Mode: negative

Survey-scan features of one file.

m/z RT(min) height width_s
117.929 0.14 1.0e5 17
114.934 0.14 4.0e4 19
89.025 0.32 4.3e5 64
117.019 0.32 3.6e5 14
279.233 0.34 7.1e4 5
135.030 0.37 4.6e5 31
166.055 0.42 4.7e5 11
121.030 0.45 1.7e5 6
117.020 0.52 3.6e5 6
121.030 0.58 1.8e5 5
135.030 0.76 4.1e5 9
117.020 0.76 3.4e5 5
129.020 0.76 3.1e5 22
166.055 0.83 5.0e5 9
117.020 0.86 3.4e5 12
129.020 0.94 3.0e5 14
135.030 0.99 4.3e5 12
135.030 1.15 3.9e5 11
121.030 1.17 1.8e5 28
166.055 1.22 5.2e5 63
907.538 1.40 4.5e4 8
747.523 1.43 3.3e5 11
810.535 1.43 2.9e5 11
836.553 1.43 2.4e5 11
760.521 1.43 2.4e5 17
834.534 1.43 2.3e5 9
838.569 1.43 2.1e5 11
865.511 1.43 1.7e5 8
857.527 1.43 1.4e5 11
98.398 1.43 1.3e5 12
812.550 1.43 1.3e5 12
861.559 1.43 1.2e5 12
775.558 1.43 1.2e5 11
534.303 1.43 1.1e5 12
867.525 1.43 1.0e5 9
819.524 1.43 1.0e5 12
773.541 1.43 7.9e4 8
774.547 1.43 7.6e4 24
863.573 1.43 7.5e4 12
821.538 1.43 7.0e4 6
98.510 1.43 6.7e4 11
841.511 1.43 6.6e4 11
745.508 1.43 6.3e4 9
769.511 1.43 5.8e4 8
797.540 1.43 5.7e4 6
911.572 1.43 5.4e4 12
843.526 1.43 5.4e4 11
465.305 1.43 5.2e4 10
869.539 1.43 5.0e4 9
98.396 1.43 4.3e4 12
719.492 1.43 4.2e4 9
795.524 1.43 3.9e4 9
393.770 1.45 6.1e4 11
883.542 1.45 5.4e5 12
786.536 1.45 2.6e5 14
913.587 1.45 5.5e4 9
945.364 1.45 5.1e4 12
87.619 1.45 4.9e4 11
833.524 1.45 4.3e4 9
748.535 1.48 4.0e5 27
484.306 1.48 2.8e5 14
434.310 1.48 1.2e5 12
738.514 1.48 1.2e5 42
776.565 1.48 1.0e5 30
746.517 1.48 8.2e4 27
720.502 1.48 5.8e4 17
473.284 1.48 5.2e4 14
85.174 1.48 4.5e4 29
736.497 1.48 4.4e4 18
72.703 1.48 4.2e4 12
456.275 1.50 5.0e4 12
325.185 1.50 5.2e5 17
750.552 1.50 5.2e5 54
742.544 1.50 2.8e5 54
312.291 1.50 2.1e5 8
626.275 1.50 2.1e5 11
854.600 1.50 1.6e5 41
284.260 1.50 1.1e5 8
282.281 1.50 1.0e5 12
328.287 1.50 8.8e4 8
714.513 1.50 8.5e4 35
536.505 1.50 8.4e4 14
852.584 1.50 7.7e4 32
740.528 1.50 7.5e4 17
697.297 1.50 7.5e4 8
916.576 1.50 5.6e4 29
857.618 1.50 5.4e4 51
668.285 1.50 4.2e4 9
779.574 1.50 4.2e4 44
339.201 1.52 3.2e5 15
265.148 1.52 9.6e4 24
828.581 1.53 2.3e5 33
866.563 1.53 1.7e5 29
894.593 1.53 1.4e5 26
826.566 1.53 1.4e5 35
892.578 1.53 1.3e5 24
896.609 1.53 1.3e5 33
806.598 1.53 1.1e5 59
816.545 1.53 1.0e5 32
832.577 1.53 8.8e4 44
